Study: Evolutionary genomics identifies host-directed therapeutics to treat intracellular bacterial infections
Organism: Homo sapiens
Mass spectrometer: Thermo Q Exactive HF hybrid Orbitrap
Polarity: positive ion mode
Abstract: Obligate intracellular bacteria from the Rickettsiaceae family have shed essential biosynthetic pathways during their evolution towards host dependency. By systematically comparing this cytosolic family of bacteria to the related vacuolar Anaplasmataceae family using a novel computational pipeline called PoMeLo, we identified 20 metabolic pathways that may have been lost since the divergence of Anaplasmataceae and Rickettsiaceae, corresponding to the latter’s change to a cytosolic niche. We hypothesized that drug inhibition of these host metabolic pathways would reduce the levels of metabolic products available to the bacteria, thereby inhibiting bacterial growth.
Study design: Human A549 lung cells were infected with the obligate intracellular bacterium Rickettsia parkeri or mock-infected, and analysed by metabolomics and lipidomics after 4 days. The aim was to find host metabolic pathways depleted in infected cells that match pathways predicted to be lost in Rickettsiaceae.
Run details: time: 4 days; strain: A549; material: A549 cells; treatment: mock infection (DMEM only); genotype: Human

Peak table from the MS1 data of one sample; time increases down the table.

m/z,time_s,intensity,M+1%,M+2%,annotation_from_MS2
146.0924,443,8.4e6,5,2,4-guanidinobutanoic acid; C5H11N3O2 [M+H]+
255.0974,443,3.5e6,12,-,Nicotinamide riboside; C11H15N2O5 [M]+
64.0159,444,1.4e7,-,-,
90.9766,444,1.1e7,-,-,
158.9640,445,1.7e7,-,-,
146.1175,446,7.0e7,8,-,C7H16NO2+
64.0159,446,3.9e7,-,-,
158.9640,447,4.0e7,-,-,
216.9226,448,4.6e6,-,-,
244.0790,448,3.5e6,-,-,
158.9640,449,9.9e7,-,-,
362.9261,449,5.2e7,5,2,
294.9388,449,4.6e7,5,-,
498.9011,449,2.0e7,9,4,
702.8633,449,6.3e6,-,-,
770.8505,449,4.3e6,14,6,
64.0159,450,9.4e7,3,-,
566.8884,450,1.3e7,11,4,
105.0423,450,5.1e6,4,-,
132.0032,450,4.7e6,5,-,
430.9136,450,3.5e7,8,3,
634.8758,450,8.6e6,11,4,
838.8380,450,2.9e6,-,-,
227.9547,450,1.1e7,-,-,
236.0714,450,5.6e6,10,5,
90.9766,451,2.2e8,-,-,
226.9513,452,3.1e8,-,-,
90.9766,452,2.2e8,-,-,
158.9640,452,9.8e7,-,-,
132.0032,452,4.0e6,-,-,
228.9555,452,3.5e6,-,-,
397.1652,455,1.4e7,17,4,
90.9766,457,1.7e8,-,-,
64.0159,457,6.9e7,-,-,
162.0761,457,1.1e7,7,-,Glutamic acid gamma methyl ester; C6H11NO4 [M+H]+
206.0400,457,8.0e6,5,-,
64.0159,459,7.5e7,-,-,
246.0947,459,1.8e7,9,1,
105.0423,461,3.8e6,4,-,
64.0159,462,6.0e7,-,-,
90.9766,463,1.3e8,1,-,
189.1345,465,6.5e6,-,-,C7H17N4O2+
139.0978,465,4.1e6,8,-,C6H11N4+
158.9640,467,5.6e7,-,-,
64.0159,468,3.4e7,-,-,
118.0862,470,5.2e6,6,-,
64.0159,471,5.1e7,-,-,
90.9766,471,1.1e8,-,-,
160.0345,471,3.3e6,-,-,
162.1124,471,1.3e8,7,-,C7H16NO3+
165.1313,471,1.7e7,8,-,
184.0944,471,1.3e7,8,-,
158.9640,472,6.2e7,-,-,
205.0682,472,9.4e6,6,1,
105.0423,472,2.9e6,5,-,
64.0159,474,3.8e7,-,-,
116.0706,474,1.5e7,-,-,
187.1076,476,3.2e6,9,-,C8H15N2O3+
122.0811,478,6.9e6,4,1,
175.1076,478,2.9e6,8,-,
239.1058,481,2.3e7,8,4,
261.0878,481,9.6e6,8,4,C8H18N2O4S [M+Na]+
201.0157,481,3.2e6,5,2,C4H10O7P+
219.1338,483,4.0e6,10,2,C9H19N2O4+
136.0481,483,7.3e6,6,-,
110.0270,483,3.0e6,-,-,
90.0549,484,4.0e7,-,-,C3H8NO2+
154.0586,484,2.7e7,4,-,
93.0737,484,4.3e7,-,-,
263.1461,484,1.0e7,10,-,
118.0651,484,4.2e6,-,-,
132.0766,485,4.2e8,0,-,C4H10N3O2+
133.0801,485,1.9e7,1,-,
133.0738,485,4.6e6,4,-,
110.0270,485,2.9e6,-,-,
90.0550,486,9.2e7,0,-,C3H8NO2+
91.0583,486,3.2e6,13,49,
93.0738,486,4.1e8,0,-,
94.0771,486,1.4e7,1,-,
335.0947,487,1.1e7,12,3,
137.0377,487,5.0e6,-,-,
132.0657,487,3.2e6,-,-,C5H10NO3+
64.0159,487,3.1e6,-,-,
269.1607,490,3.9e6,12,-,
305.0979,490,5.9e6,12,7,
118.0612,492,4.5e6,3,-,
200.1757,492,3.4e6,11,-,C10H22N3O+
129.0659,494,1.1e7,6,-,C5H9N2O2+
203.1754,494,6.8e6,11,-,C10H23N2O2+
118.0651,494,4.0e6,-,-,
217.1183,495,1.3e7,10,1,C9H17N2O4+
74.0601,495,4.5e6,3,-,
164.0294,495,3.1e6,6,-,
120.0655,496,7.6e7,0,1,C4H10NO3+
121.0689,496,3.3e6,2,-,
406.1319,496,3.1e6,18,4,
239.1001,496,2.8e6,10,-,C9H16N2NaO4+
102.0550,496,1.0e7,4,-,
335.0947,496,5.2e6,13,2,
173.0920,497,3.3e7,8,1,
